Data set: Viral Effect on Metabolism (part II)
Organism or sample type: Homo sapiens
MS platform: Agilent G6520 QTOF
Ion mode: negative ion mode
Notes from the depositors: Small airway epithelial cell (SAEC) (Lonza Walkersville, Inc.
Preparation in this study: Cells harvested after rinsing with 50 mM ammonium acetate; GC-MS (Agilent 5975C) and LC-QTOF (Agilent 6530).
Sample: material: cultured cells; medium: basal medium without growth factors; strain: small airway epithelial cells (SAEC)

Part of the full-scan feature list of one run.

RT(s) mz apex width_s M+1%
1795 234.925 1.1e3 27 -
1797 291.101 2.0e3 98 -
1797 275.222 1.4e3 20 -
1798 263.099 1.2e3 26 -
1798 194.987 1.2e3 9 -
1799 307.008 1.8e3 10 -
1799 254.023 1.3e3 23 -
1799 115.078 1.1e3 7 -
1800 449.284 1.2e3 58 -
1802 230.990 3.7e3 152 -
1803 459.308 1.2e3 52 -
1803 365.259 1.2e3 20 -
1804 341.030 1.8e3 219 -
1806 344.992 1.8e3 5 -
1806 383.120 1.1e3 56 -
1807 263.040 2.3e3 11 -
1807 352.036 2.0e3 205 -
1807 334.144 1.3e3 68 -
1809 183.007 1.5e3 42 -
1809 269.044 1.2e3 38 -
1810 194.984 1.1e3 44 -
1812 210.927 1.2e3 10 -
1812 119.136 1.2e3 13 -
1813 275.104 2.1e3 11 -
1813 347.011 1.1e3 48 -
1814 434.290 1.5e3 55 -
1817 311.169 1.3e3 38 -
1817 365.254 1.3e3 48 -
1817 390.247 1.2e3 9 -
1817 254.022 1.1e3 79 -
1818 344.987 1.9e3 20 -
1818 461.293 1.2e3 16 -
1819 312.985 1.6e3 14 -
1819 269.246 1.2e3 32 -
1820 263.042 2.5e3 17 -
1820 194.057 1.2e3 35 -
1820 391.234 1.1e3 19 -
1821 480.970 1.7e3 261 -
1822 591.337 1.1e3 27 -
1822 263.099 1.1e3 13 -
1824 448.262 1.3e3 7 -
1825 258.923 1.8e3 6 -
1826 271.024 2.1e3 51 -
1826 473.285 1.3e3 72 -
1829 291.099 1.5e3 15 -
1829 461.286 1.1e3 6 -
1830 269.246 1.2e3 46 -
1830 263.102 1.1e3 13 -
1832 261.055 1.6e3 16 -
1832 156.950 1.5e3 47 -
1834 258.921 1.8e3 168 -
1835 248.049 1.7e3 14 -
1835 196.993 1.3e3 11 -
1837 234.048 1.7e3 63 -
1838 210.922 1.1e3 9 -
1839 365.260 1.2e3 7 -
1841 418.249 1.1e3 51 -
1841 275.217 1.1e3 62 -
1845 316.062 1.2e3 142 -
1845 119.136 1.2e3 9 -
1846 341.028 1.4e3 27 -
1848 204.913 1.1e3 87 -
1850 344.993 1.8e3 32 -
1850 196.995 1.5e3 54 -
1850 459.312 1.2e3 7 -
1853 263.041 2.7e3 38 -
1853 365.263 1.3e3 12 -
1853 391.238 1.2e3 5 -
1854 291.100 1.4e3 12 -
1855 461.290 1.3e3 34 -
1857 434.290 1.2e3 17 -
1858 311.168 2.1e3 31 -
1858 956.976 1.8e3 5 -
1858 882.994 1.6e3 9 -
1858 984.997 1.5e3 15 -
1858 286.910 1.4e3 12 -
1858 347.011 1.1e3 60 -
1859 241.217 2.2e3 302 -
1859 194.935 1.7e3 5 -
1859 459.305 1.1e3 31 -
1859 194.984 1.1e3 7 -
1860 269.044 1.4e3 82 -
1860 365.255 1.2e3 5 -
1861 248.052 1.6e3 47 -
1863 325.184 1.5e3 80 -
1864 307.015 1.4e3 6 -
1865 195.039 1.1e3 8 -
1866 291.104 1.2e3 11 -
1869 344.994 1.5e3 30 -
1872 341.029 1.7e3 55 -
1872 365.262 1.5e3 15 -
1872 291.099 1.4e3 18 -
1874 271.026 1.5e3 7 -
1874 390.249 1.1e3 45 -
1875 352.036 1.7e3 127 -
1876 269.247 1.2e3 84 -
1877 194.939 1.9e3 77 -
1877 276.048 1.1e3 43 -
1877 459.310 1.1e3 17 -
1878 258.919 1.5e3 11 -
1879 366.049 1.1e3 6 -
1880 248.052 1.8e3 13 -
1882 263.101 1.2e3 14 -
1883 210.924 1.4e3 21 -
1884 263.041 2.4e3 22 -
1884 156.948 1.3e3 19 -
1886 292.891 1.5e3 85 -
1888 271.023 1.8e3 10 -
1888 307.015 1.5e3 9 22
1889 434.290 1.1e3 20 -
1890 237.090 1.4e3 83 -
1890 326.023 1.1e3 51 -
1891 195.036 1.2e3 20 -
1892 432.263 1.6e3 223 -
1892 196.998 1.3e3 51 -
1896 188.940 1.1e3 93 -
1897 461.290 1.1e3 56 -
1898 261.125 1.1e3 74 -
1900 196.994 1.2e3 17 -
1901 287.100 1.1e3 61 -
1901 390.252 1.1e3 17 -
1901 446.274 1.1e3 7 -
1902 234.048 1.6e3 200 -
1902 344.989 1.5e3 10 -
1902 156.952 1.3e3 26 -
1904 225.079 2.6e3 195 -
1905 311.169 1.3e3 24 33
1907 230.992 3.1e3 13 -
1907 156.948 1.2e3 10 -
1909 263.042 2.6e3 86 -
1909 183.008 1.4e3 88 -
1909 192.070 1.4e3 87 -
1909 383.119 1.2e3 35 -
1909 352.854 1.2e3 16 -
1909 390.246 1.1e3 25 -
1911 307.014 2.0e3 40 -
1912 129.091 1.1e3 15 -
1914 194.056 1.4e3 74 -
1914 210.924 1.4e3 18 -
1914 276.050 1.2e3 16 -
1914 344.995 1.2e3 5 -
1915 233.925 1.1e3 13 -
1916 365.259 1.6e3 38 -
1916 325.184 1.2e3 58 -
1916 434.289 1.1e3 57 -
1918 448.264 1.4e3 153 -
1918 237.093 1.1e3 7 -
1919 347.009 1.2e3 26 -
1919 473.285 1.2e3 43 -
1920 293.174 1.1e3 19 -
1924 237.090 1.4e3 5 -
1924 263.098 1.1e3 8 -
1926 186.974 1.2e3 52 -
1928 327.015 2.1e3 169 -
1929 263.039 2.3e3 8 -
1929 237.092 1.2e3 4 -
1929 195.039 1.1e3 8 -
1932 344.994 1.3e3 18 -
1935 183.007 1.3e3 40 -
1936 311.168 1.5e3 29 -
1937 291.102 1.6e3 67 -
1940 263.103 1.1e3 22 -
1941 275.105 2.5e3 258 -
1941 326.020 1.2e3 35 -
1943 444.969 1.7e3 12 -
1947 271.021 1.7e3 29 -
1949 269.249 1.1e3 15 -
1950 230.994 2.9e3 14 -
1950 365.259 1.3e3 17 -
1953 307.011 1.8e3 70 -
1956 194.938 1.6e3 22 -
1957 237.090 1.2e3 34 -
1959 132.936 1.4e3 49 -
1959 156.950 1.3e3 24 -
1961 706.993 1.1e3 271 -
1962 276.049 1.1e3 38 -
1964 188.939 1.2e3 134 -
1964 183.010 1.1e3 13 -
1965 352.856 1.1e3 82 -
1966 248.056 1.6e3 8 -
1969 448.266 1.2e3 19 -
1970 194.985 1.2e3 16 -
1971 341.029 1.8e3 102 -
1972 194.939 1.9e3 47 -
1972 262.073 1.6e3 21 -
1972 132.999 1.3e3 11 -
1974 230.989 3.5e3 74 -
1975 530.965 1.2e3 53 -
1978 292.891 1.2e3 33 -
1981 174.957 1.6e3 83 -
1982 248.051 2.1e3 86 -
1984 262.076 1.5e3 15 -
1984 269.247 1.3e3 32 -
1984 194.986 1.3e3 41 -
1985 1177.245 1.1e3 11 -
1987 248.054 1.7e3 9 -
1988 706.993 1.1e3 62 -
1989 262.073 1.5e3 17 -
1990 208.936 1.6e3 10 -
1990 196.996 1.5e3 31 -
1992 194.056 1.4e3 131 -
1993 351.094 2.3e3 64 -
1997 263.041 2.7e3 95 -
1997 271.020 1.6e3 12 -
1997 237.091 1.5e3 52 -
1999 156.952 1.3e3 25 -
2000 352.037 1.4e3 27 -
2000 186.974 1.1e3 69 -
2003 448.265 1.2e3 15 -
2004 208.933 1.7e3 20 -
2005 271.012 1.5e3 8 -
2005 287.102 1.1e3 27 -
2006 344.994 1.1e3 6 -
2007 211.066 1.7e3 10 -
2007 244.985 1.1e3 41 -
2008 262.074 1.8e3 86 -
2008 196.995 1.2e3 27 -
2011 220.064 1.6e3 7 -
2013 210.924 1.2e3 32 -
2020 237.087 1.2e3 10 -
2020 292.892 1.1e3 31 -
2021 156.950 1.2e3 16 -
2022 291.097 1.3e3 25 -
2023 344.991 1.5e3 14 -
2026 291.101 1.6e3 13 -
2026 444.969 1.5e3 8 -
2026 366.053 1.2e3 103 -
2027 287.101 1.2e3 26 -
2029 352.035 1.3e3 15 -
2029 339.199 1.1e3 50 -
2030 194.984 1.1e3 26 -
2034 341.027 1.5e3 9 -
2034 269.248 1.4e3 52 -
2034 176.931 1.1e3 7 -
2035 263.101 1.4e3 36 -
2037 344.995 1.1e3 20 -
2037 365.259 1.1e3 10 -
2038 132.997 1.5e3 31 -
2039 196.994 1.2e3 20 -
2042 237.090 1.2e3 48 -
2042 397.138 1.1e3 19 -
2045 211.064 2.2e3 344 -
2047 325.183 1.7e3 84 -
2047 271.018 1.5e3 25 -
2047 347.011 1.5e3 142 -
2047 339.198 1.4e3 14 -
2047 341.029 1.4e3 19 -
2048 210.923 1.4e3 17 -
2048 447.272 1.3e3 37 -
2049 188.942 1.2e3 7 -
2050 132.997 1.3e3 8 -
2053 291.104 1.4e3 12 -
2053 210.927 1.3e3 18 -
2060 248.051 1.8e3 28 -
2061 345.089 1.8e3 23 -
2062 258.923 1.2e3 15 -
2062 352.857 1.1e3 26 -
2062 156.950 1.1e3 10 -
2064 344.989 1.4e3 15 -
2067 327.017 2.0e3 16 -
2068 204.913 1.2e3 232 -
2069 230.990 3.2e3 69 -
2071 366.052 1.2e3 38 -
2071 196.992 1.2e3 13 -
2073 265.023 1.1e3 8 -
2077 276.047 1.4e3 11 -
2078 263.043 2.2e3 9 -
2078 352.040 1.2e3 7 -
2084 210.926 1.1e3 18 -
2085 145.035 1.1e3 16 -
2086 1174.225 1.8e3 8 -
2086 339.203 1.2e3 11 -
2087 194.939 1.7e3 90 -
2088 383.115 1.1e3 5 -
2093 344.993 1.2e3 7 -
